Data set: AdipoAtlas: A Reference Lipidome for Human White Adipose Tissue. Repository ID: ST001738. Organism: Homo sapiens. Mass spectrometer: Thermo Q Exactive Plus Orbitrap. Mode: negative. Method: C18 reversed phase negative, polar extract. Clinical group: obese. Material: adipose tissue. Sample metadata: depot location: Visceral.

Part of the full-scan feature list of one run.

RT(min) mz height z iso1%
0.50 221.800 5.5e5 - -
0.50 223.798 5.3e5 - -
0.50 189.838 4.4e5 - -
0.50 225.796 3.3e5 - -
0.50 157.087 2.5e5 - -
0.50 203.936 2.2e5 - -
0.51 189.931 9.6e5 1 16
0.51 173.083 8.8e5 - -
0.51 187.929 8.6e5 - -
0.51 125.900 8.1e5 - -
0.51 171.067 7.5e5 - -
0.51 396.788 6.9e5 - -
0.51 292.869 6.5e5 - -
0.51 424.783 6.5e5 - -
0.51 125.899 6.5e5 - -
0.51 157.052 6.4e5 - -
0.51 340.854 6.3e5 - -
0.51 103.949 5.8e5 - -
0.51 480.793 5.8e5 - -
0.51 187.099 5.6e5 - -
0.51 187.942 5.6e5 - -
0.51 136.910 5.5e5 - -
0.51 187.839 5.5e5 - -
0.51 185.083 5.1e5 - -
0.51 103.920 4.7e5 - -
0.51 101.952 4.6e5 - -
0.51 628.718 4.4e5 - -
0.51 321.872 4.4e5 - -
0.51 264.874 4.2e5 - -
0.51 199.099 3.7e5 - -
0.51 117.020 3.5e5 - -
0.51 148.918 3.5e5 - -
0.51 180.872 3.4e5 - -
0.51 406.793 3.2e5 - -
0.51 280.869 3.2e5 - -
0.51 155.036 3.1e5 - -
0.51 137.035 2.8e5 - -
0.51 169.052 2.5e5 - -
0.51 218.868 2.4e5 - -
0.51 240.911 2.0e5 - -
0.51 260.863 1.9e5 - -
0.51 316.869 1.9e5 - -
0.51 232.931 1.9e5 - -
0.51 143.036 1.9e5 - -
0.51 410.788 1.8e5 - -
0.51 421.796 1.5e5 - -
0.51 191.924 1.5e5 - -
0.51 194.924 1.5e5 - -
0.51 294.869 1.4e5 - -
0.51 133.931 1.4e5 - -
0.51 141.020 1.4e5 - -
0.51 119.025 1.4e5 - -
0.51 394.793 1.4e5 - -
0.51 630.719 1.3e5 - -
0.51 312.859 1.3e5 - -
0.51 196.885 1.1e5 - -
0.51 124.955 1.1e5 - -
0.52 207.931 8.8e5 - -
0.52 143.939 8.4e5 - -
0.52 337.858 6.6e5 - -
0.52 153.878 5.6e5 - -
0.52 552.723 5.5e5 1 37
0.52 155.876 4.3e5 - -
0.52 333.859 4.3e5 - -
0.52 700.648 4.1e5 1 20
0.52 249.978 3.8e5 - -
0.52 481.791 3.5e5 - -
0.52 197.868 3.3e5 - -
0.52 350.910 2.9e5 - -
0.52 199.866 2.3e5 - -
0.52 309.864 1.9e5 - -
0.52 486.784 1.8e5 - -
0.52 307.867 1.8e5 - -
0.52 145.931 1.5e5 - -
0.52 112.999 1.5e5 - -
0.52 157.875 1.4e5 - -
0.52 362.875 1.3e5 - -
0.52 163.941 1.3e5 - -
0.52 233.827 1.0e5 - -
0.52 191.834 1.0e5 - -
0.52 243.856 9.9e4 - -
0.52 250.858 9.7e4 - -
0.52 179.936 9.2e4 - -
0.52 386.841 9.0e4 - -
0.52 121.004 5.9e4 - -
0.52 114.019 5.4e4 - -
0.53 207.918 4.9e5 - -
0.53 163.929 2.9e5 - -
0.53 121.029 2.9e5 - -
0.53 182.896 2.7e5 - -
0.53 340.835 1.0e5 - -
0.53 658.638 9.5e4 - -
0.53 339.857 9.3e4 - -
0.53 612.746 8.5e4 - -
0.53 626.648 8.1e4 - -
0.53 122.025 7.8e4 - -
0.53 674.654 6.3e4 - -
0.53 278.853 6.2e4 - -
0.53 442.793 6.1e4 - -
0.53 104.928 5.7e4 - -
0.53 139.003 5.4e4 - -
0.53 205.936 5.3e4 - -
0.53 229.073 4.3e4 - -
0.53 622.705 4.0e5 1 19
0.53 353.848 3.5e5 - -
0.53 672.654 3.3e5 - -
0.53 325.854 2.6e5 - -
0.53 123.009 2.3e5 - -
0.53 498.783 2.1e5 - -
0.53 143.071 2.1e5 - -
0.53 138.907 1.9e5 - -
0.53 472.760 1.7e5 - -
0.53 324.834 1.6e5 - -
0.53 226.054 1.6e5 - -
0.53 305.860 1.4e5 - -
0.53 252.829 1.3e5 - -
0.53 768.636 1.2e5 - -
0.53 352.853 9.7e4 - -
0.53 544.689 9.5e4 - -
0.53 137.024 8.3e4 - -
0.53 620.710 8.0e4 1 33
0.53 111.009 7.4e4 - -
0.53 351.853 6.5e4 - -
0.53 684.676 6.5e4 - -
0.53 804.568 6.4e4 - -
0.53 296.839 6.1e4 - -
0.53 316.858 5.0e4 - -
0.53 414.754 4.9e4 - -
0.53 464.820 4.4e4 - -
0.53 263.866 3.5e4 - -
0.54 476.775 5.6e5 1 11
0.54 298.835 3.7e5 - -
0.54 134.988 1.4e5 - -
0.54 492.770 1.1e5 - -
0.54 538.746 1.1e5 - -
0.54 233.930 7.1e4 - -
0.54 269.212 5.2e4 - -
0.54 125.024 5.1e4 - -
0.54 153.055 3.9e4 - -
0.55 115.040 4.0e5 - -
0.55 228.070 2.0e5 - -
0.55 101.024 1.9e5 - -
0.55 690.693 7.1e4 - -
0.55 162.844 5.6e4 - -
0.55 450.838 5.3e4 - -
0.56 180.899 8.0e5 - -
0.56 134.866 6.8e5 - -
0.56 453.786 1.2e5 - -
0.56 474.780 1.1e5 1 43
0.56 112.004 1.0e5 - -
0.56 127.040 9.8e4 - -
0.56 398.759 8.3e4 - -
0.56 327.830 7.4e4 - -
0.56 221.024 6.5e4 - -
0.56 208.977 6.2e4 - -
0.56 139.999 5.4e4 - -
0.56 308.856 4.3e4 - -
0.56 343.820 4.0e4 - -
0.56 164.842 3.8e4 - -
0.56 522.768 3.5e4 - -
0.57 404.846 2.4e5 - -
0.57 196.805 1.3e5 - -
0.57 300.832 1.2e5 - -
0.57 152.978 1.1e5 - -
0.57 376.851 1.0e5 - -
0.57 325.833 8.2e4 - -
0.57 198.803 7.4e4 - -
0.57 141.055 7.4e4 - -
0.57 606.733 5.7e4 - -
0.57 406.846 4.9e4 - -
0.57 402.850 4.4e4 - -
0.57 299.824 4.4e4 - -
0.57 686.750 3.9e4 - -
0.58 466.816 2.7e5 1 10
0.58 316.801 1.8e5 - -
0.58 618.763 1.6e5 - -
0.58 478.776 7.5e4 - -
0.58 544.763 6.4e4 - -
0.58 396.837 5.6e4 - -
0.58 324.846 4.4e4 - -
0.59 342.815 6.7e4 - -
0.59 466.747 5.6e4 - -
0.59 200.800 4.8e4 - -
0.59 153.019 4.0e4 - -
0.59 620.764 3.6e4 - -
0.60 297.827 1.2e5 - -
0.60 153.900 6.8e4 - -
0.60 109.029 6.1e4 - -
0.60 470.838 5.6e4 - -
0.60 488.807 4.5e4 - -
0.60 176.962 4.4e4 - -
0.60 304.908 1.8e5 - -
0.60 318.798 1.1e5 - -
0.60 127.003 7.2e4 - -
0.61 472.833 4.1e5 - -
0.61 521.773 9.6e4 - -
0.61 278.902 6.6e4 - -
0.61 524.775 4.5e4 - -
0.61 236.929 4.1e4 - -
0.62 320.886 5.9e5 1 6
0.62 534.803 1.9e5 - -
0.62 197.890 1.5e5 - -
0.62 540.821 1.1e5 - -
0.62 199.887 4.5e4 - -
0.62 314.729 4.3e4 - -
0.62 456.787 3.8e4 - -
0.62 608.734 3.7e4 - -
0.63 312.731 4.6e4 - -
0.63 420.841 3.8e4 - -
0.64 232.764 5.5e5 - -
0.64 236.759 1.2e5 - -
0.64 198.803 6.3e4 - -
0.64 589.761 3.8e4 - -
0.65 258.915 3.8e5 - -
0.65 234.761 3.5e5 - -
0.65 172.007 1.3e5 - -
0.65 602.791 8.4e4 - -
0.65 462.805 8.0e4 - -
0.65 346.890 4.9e4 - -
0.66 375.843 1.0e5 - -
0.66 670.778 4.1e4 - -
0.66 310.857 8.6e4 - -
0.66 152.925 4.4e4 - -
0.66 275.906 4.2e4 - -
0.67 443.830 7.9e4 - -
0.67 189.858 5.1e4 - -
0.68 230.766 4.3e5 - -
0.68 198.803 5.0e4 - -
0.68 474.833 4.0e4 - -
0.69 456.861 1.2e5 - -
0.72 388.873 1.9e5 - -
0.72 178.949 4.6e4 - -
0.73 150.983 2.8e5 - -
0.73 175.959 7.4e4 - -
0.73 378.845 3.8e4 - -
0.73 318.891 3.7e4 - -
0.74 524.848 6.0e4 - -
0.74 160.976 4.3e4 - -
0.74 294.880 3.7e4 - -
0.75 187.861 8.6e4 - -
0.75 332.859 3.8e4 - -
0.76 330.662 3.7e4 - -
0.76 505.801 3.6e4 - -
0.78 217.865 3.1e5 - -
0.78 239.949 1.1e5 - -
0.78 176.979 3.7e4 - -
0.78 122.894 3.7e4 - -
0.78 241.946 3.5e4 - -
0.79 225.897 5.7e5 1 4
0.79 127.870 1.3e5 - -
0.79 199.899 8.8e4 - -
0.79 209.834 4.6e4 - -
0.79 223.902 4.2e4 - -
0.79 135.902 4.2e4 - -
0.79 215.868 4.8e5 - -
0.79 197.902 2.7e5 - -
0.79 125.873 2.2e5 - -
0.79 371.901 5.9e4 - -
0.79 198.803 4.0e4 - -
0.80 176.962 5.8e4 - -
0.80 153.912 3.5e4 - -
0.81 227.894 2.0e5 - -
0.81 207.836 1.3e5 - -
0.81 222.984 4.3e4 - -
0.82 112.985 8.0e5 - -
0.82 158.978 3.0e5 1 15
0.82 164.927 9.1e4 - -
0.82 191.946 5.1e4 - -
0.82 288.936 5.0e4 - -
0.82 322.886 4.1e4 - -
0.82 148.939 4.0e4 - -
0.82 166.924 3.6e4 - -
0.83 242.943 2.9e5 1 5
0.83 189.870 5.6e4 - -
0.83 219.862 4.9e4 - -
0.83 130.983 3.7e4 - -
0.83 372.901 3.6e4 - -
0.84 304.914 1.1e5 - -
0.84 187.873 7.1e4 - -
0.84 285.908 5.9e4 - -
0.85 228.960 1.6e5 - -
0.85 256.955 4.5e5 1 5
0.85 229.874 2.2e5 - -
0.85 239.903 2.0e5 - -
0.85 275.879 8.0e4 - -
0.85 210.949 7.9e4 - -
0.85 231.871 7.5e4 - -
0.85 221.842 5.6e4 - -
0.85 240.911 5.3e4 - -
0.85 288.927 4.7e4 - -
0.85 265.851 3.9e4 - -
0.86 172.958 2.5e5 - -
0.86 219.845 9.5e4 - -
0.86 232.924 6.7e4 - -
0.86 218.963 4.9e4 - -
0.87 326.903 4.2e5 - -
0.87 310.931 1.8e5 - -
0.87 205.839 1.4e5 - -
0.87 328.903 6.5e4 - -
0.87 294.953 5.2e4 - -
0.87 592.836 4.2e4 - -
0.87 167.836 4.2e4 - -
0.88 394.890 7.4e5 1 5
0.88 160.842 3.2e5 - -
0.88 162.839 3.0e5 - -
0.88 384.862 2.7e5 - -
0.88 170.871 2.6e5 - -
0.88 126.881 2.4e5 - -
0.88 378.918 2.0e5 - -
0.88 172.868 1.8e5 - -
0.88 462.878 1.8e5 - -
0.88 221.800 1.7e5 - -
0.88 223.798 1.7e5 - -
0.88 128.878 1.5e5 - -
0.88 316.874 1.5e5 - -
0.88 446.905 1.3e5 - -
0.88 530.865 1.3e5 - -
0.88 514.893 1.2e5 - -
0.88 598.853 1.2e5 - -
0.88 582.880 1.0e5 - -
0.88 666.840 8.8e4 - -
0.88 386.858 6.6e4 - -
0.88 588.824 6.5e4 - -
0.88 452.849 6.4e4 - -
0.88 520.836 6.2e4 - -
0.88 248.887 6.2e4 - -
0.88 650.868 5.7e4 - -
0.88 365.888 5.1e4 - -
0.88 368.889 4.8e4 - -
0.88 374.833 4.5e4 - -
0.88 318.871 4.4e4 - -
0.88 392.895 4.4e4 - -
0.88 411.881 4.1e4 - -
0.89 138.860 1.8e5 - -
0.89 225.796 1.1e5 - -
0.89 164.836 9.7e4 - -
0.89 656.812 4.4e4 - -
0.89 734.827 3.9e4 - -
0.90 167.871 3.9e4 - -
0.92 114.990 3.5e5 - -
0.92 908.776 7.3e4 - -
0.92 744.821 4.3e4 - -
0.92 739.806 3.6e4 - -
0.93 135.031 5.1e5 - -
0.93 163.897 1.2e5 - -
0.93 817.822 7.1e4 - -
0.93 845.803 5.8e4 - -
0.93 947.783 3.7e4 - -
0.94 115.920 8.6e5 - -
0.94 178.815 4.8e5 - -
0.94 136.862 3.2e5 - -
0.94 129.936 1.8e5 - -
0.94 119.907 1.1e5 - -
0.94 180.813 1.1e5 - -
0.94 226.801 7.9e4 - -
0.94 182.810 7.0e4 - -
0.94 101.981 6.7e4 - -
0.94 981.777 4.3e4 - -
0.95 176.817 4.1e5 - -
0.95 772.801 1.8e5 1 27
0.95 158.959 1.1e5 - -
0.95 125.900 9.8e4 - -
0.95 218.874 7.8e4 - -
0.95 1044.750 6.6e4 - -
0.95 762.773 4.3e4 - -
0.96 364.877 6.5e5 1 8
0.96 119.947 6.3e5 - -
0.96 434.862 4.6e5 - -
0.96 146.966 3.4e5 - -
0.96 181.976 2.8e5 - -
0.96 704.814 2.3e5 1 28
0.96 286.861 2.2e5 - -
0.96 288.858 2.1e5 - -
0.96 459.884 1.5e5 - -
0.96 816.824 1.5e5 - -
0.96 753.851 1.3e5 - -
0.96 840.789 1.2e5 - -
0.96 160.915 1.2e5 - -
0.96 325.906 1.1e5 - -
0.96 558.810 1.0e5 - -
0.96 626.798 9.5e4 - -
0.96 696.782 8.6e4 - -
0.96 162.912 7.5e4 - -
0.96 846.801 7.1e4 - -
0.96 461.881 6.8e4 - -
0.96 436.858 6.4e4 - -
0.96 180.969 6.0e4 - -
0.96 749.835 6.0e4 - -
0.96 163.087 5.7e4 - -
0.96 140.968 5.1e4 - -
0.96 257.919 5.1e4 - -
0.96 914.789 5.0e4 - -
0.96 825.318 4.9e4 - -
0.96 117.919 4.8e4 - -
0.97 228.902 7.6e5 - -
0.97 100.933 7.3e5 - -
0.97 432.864 7.3e5 - -
0.97 500.852 6.4e5 1 8
0.97 568.839 5.3e5 - -
0.97 230.899 4.7e5 - -
